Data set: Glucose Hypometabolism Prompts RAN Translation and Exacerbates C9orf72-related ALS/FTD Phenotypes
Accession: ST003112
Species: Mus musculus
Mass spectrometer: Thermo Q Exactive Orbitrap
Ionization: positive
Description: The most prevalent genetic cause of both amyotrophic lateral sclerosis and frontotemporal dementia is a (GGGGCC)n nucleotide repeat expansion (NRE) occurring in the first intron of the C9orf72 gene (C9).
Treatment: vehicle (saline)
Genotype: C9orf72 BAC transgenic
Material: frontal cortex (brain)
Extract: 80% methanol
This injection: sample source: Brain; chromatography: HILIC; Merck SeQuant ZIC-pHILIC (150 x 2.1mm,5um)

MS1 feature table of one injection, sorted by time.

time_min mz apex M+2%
3.65 150.077 8.4e4 -
3.65 157.097 5.6e4 -
3.65 264.195 4.9e4 -
3.65 132.076 3.3e4 -
3.65 377.228 2.9e4 -
3.65 242.153 2.3e4 -
3.67 150.058 1.5e5 -
3.67 158.190 4.3e4 -
3.69 191.081 4.7e4 -
3.69 152.143 2.6e4 -
3.71 137.071 8.6e4 -
3.71 143.118 8.2e4 -
3.71 154.097 4.2e4 -
3.71 162.112 3.0e4 -
3.71 76.039 2.9e4 -
3.71 190.159 2.6e4 -
3.74 167.092 1.8e5 -
3.74 224.128 5.9e4 -
3.74 278.211 5.6e4 -
3.74 142.105 2.8e4 -
3.74 173.078 2.5e4 -
3.78 127.086 3.1e5 -
3.78 147.076 1.4e5 -
3.78 170.092 1.2e5 -
3.78 169.097 4.3e4 -
3.78 199.107 2.7e4 -
3.80 178.159 1.6e5 -
3.80 188.164 4.6e4 -
3.80 140.070 3.8e4 -
3.80 147.091 2.7e4 -
3.83 141.102 3.7e5 -
3.83 133.076 7.3e4 -
3.83 134.071 4.1e4 -
3.89 148.096 1.6e5 -
3.92 282.119 3.1e4 -
3.92 156.076 2.6e4 -
3.94 266.211 3.3e5 -
3.94 126.066 4.5e4 -
3.94 188.091 3.9e4 -
3.94 296.221 3.4e4 -
3.94 193.108 2.6e4 -
3.96 192.138 6.2e4 -
4.03 267.214 6.2e4 -
4.03 218.153 2.5e4 -
4.05 123.051 2.6e4 -
4.05 152.107 2.5e4 -
4.07 202.216 3.6e4 -
4.12 118.122 1.8e5 -
4.12 140.082 1.0e5 -
4.12 256.132 6.5e4 -
4.14 125.107 5.6e4 -
4.17 100.039 4.6e4 -
4.17 202.143 3.1e4 -
4.17 138.127 2.9e4 -
4.19 141.003 2.8e4 -
4.21 157.170 3.0e4 -
4.23 209.172 2.2e5 -
4.23 170.081 1.1e5 -
4.23 188.143 4.1e4 -
4.23 86.023 3.4e4 -
4.26 164.143 2.9e5 -
4.28 75.055 2.7e4 -
4.32 174.148 2.8e5 -
4.32 136.112 1.2e5 -
4.32 246.242 2.6e4 -
4.35 252.195 2.1e5 -
4.35 149.071 9.2e4 -
4.35 191.121 5.2e4 -
4.41 252.108 2.2e5 -
4.41 214.122 2.6e4 -
4.44 328.211 3.1e5 -
4.44 125.090 5.0e4 -
4.44 253.198 3.3e4 -
4.44 204.138 2.4e4 -
4.46 162.127 6.0e4 -
4.46 144.927 5.9e4 -
4.46 216.134 2.8e4 -
4.46 130.152 2.4e4 -
4.48 130.153 7.2e4 -
4.48 166.122 3.3e4 -
4.50 178.122 2.7e5 -
4.50 273.045 3.0e4 -
4.50 191.081 2.7e4 -
4.53 167.081 1.1e5 -
4.53 212.072 3.2e4 -
4.53 121.051 3.1e4 -
4.55 113.071 1.1e5 -
4.55 142.086 8.1e4 -
4.55 130.165 3.2e4 -
4.55 200.139 3.1e4 -
4.55 168.073 2.5e4 -
4.57 116.070 4.1e5 -
4.57 145.097 1.1e5 -
4.59 153.077 2.6e4 -
4.62 167.079 3.9e4 -
4.62 208.990 3.1e4 -
4.62 119.126 2.5e4 -
4.64 186.127 4.9e4 -
4.64 127.050 3.3e4 -
4.64 393.296 3.0e4 -
4.66 130.154 8.4e4 -
4.66 222.004 5.2e4 -
4.66 176.143 4.0e4 -
4.66 162.058 2.5e4 -
4.66 198.025 2.3e4 -
4.66 121.065 2.3e4 -
4.68 118.122 3.0e5 -
4.68 244.154 5.4e4 -
4.68 264.159 3.2e4 -
4.68 156.998 3.2e4 -
4.70 162.076 3.2e4 -
4.73 194.153 2.5e5 -
4.73 319.064 8.4e4 -
4.73 266.138 4.0e4 -
4.73 155.154 3.6e4 -
4.75 297.082 2.3e5 -
4.75 284.164 8.6e4 -
4.75 684.201 2.7e4 -
4.77 273.073 2.6e5 7
4.77 155.070 1.3e5 -
4.77 200.106 4.6e4 -
4.77 111.044 3.3e4 -
4.77 131.089 3.2e4 -
4.79 162.008 3.3e4 -
4.79 199.096 2.4e4 -
4.79 151.131 2.3e4 -
4.82 240.101 3.7e5 -
4.82 314.180 4.0e4 -
4.82 174.185 3.8e4 -
4.82 139.017 3.4e4 -
4.84 279.080 3.6e4 -
4.84 183.061 2.5e4 -
4.84 252.158 2.4e4 -
4.86 146.019 3.8e4 -
4.86 247.096 3.7e4 -
4.86 266.174 2.6e4 -
4.88 168.946 3.0e4 -
4.90 377.144 8.6e4 -
4.90 201.138 7.1e4 -
4.90 199.039 4.8e4 -
4.90 83.063 3.4e4 -
4.93 210.112 1.5e5 -
4.93 232.169 7.6e4 -
4.93 170.117 5.1e4 -
4.93 180.044 2.9e4 -
4.93 151.061 2.4e4 -
4.95 144.982 3.6e5 -
4.95 83.063 4.0e4 -
4.97 293.170 1.1e5 -
4.97 390.087 6.8e4 -
4.97 206.991 5.3e4 -
4.97 170.128 4.3e4 -
4.97 182.031 4.3e4 -
4.97 176.139 3.4e4 -
4.97 230.084 2.9e4 -
4.97 203.154 2.8e4 -
4.97 208.075 2.6e4 -
4.99 372.076 2.9e5 -
4.99 371.080 6.3e4 -
4.99 154.122 4.7e4 -
4.99 244.169 4.6e4 -
4.99 148.112 4.3e4 -
4.99 185.092 4.0e4 -
4.99 184.112 3.3e4 -
4.99 312.130 3.3e4 -
5.01 167.048 5.0e4 -
5.01 223.058 4.9e4 -
5.01 494.017 4.1e4 -
5.01 263.139 4.1e4 -
5.01 244.227 3.3e4 -
5.03 128.953 2.7e5 -
5.03 268.148 1.6e5 -
5.03 204.995 9.9e4 -
5.03 116.143 5.0e4 -
5.03 182.190 4.7e4 -
5.03 152.143 4.4e4 -
5.05 194.084 6.5e4 -
5.05 145.133 5.7e4 -
5.05 481.197 5.3e4 -
5.05 190.122 5.2e4 -
5.07 164.107 1.7e5 -
5.07 111.091 9.6e4 -
5.07 188.128 9.2e4 -
5.07 143.117 6.8e4 -
5.07 170.154 6.6e4 -
5.09 311.114 1.5e5 -
5.09 241.049 7.2e4 -
5.11 150.127 2.5e5 -
5.11 268.062 1.3e5 -
5.11 130.122 1.3e5 -
5.11 203.138 9.3e4 -
5.11 603.122 2.9e4 -
5.13 565.167 4.3e5 -
5.13 268.071 3.6e5 -
5.13 144.138 2.9e5 -
5.13 268.140 1.9e5 -
5.13 160.133 1.7e5 -
5.13 268.167 1.2e5 -
5.13 124.112 1.1e5 -
5.13 268.045 1.1e5 -
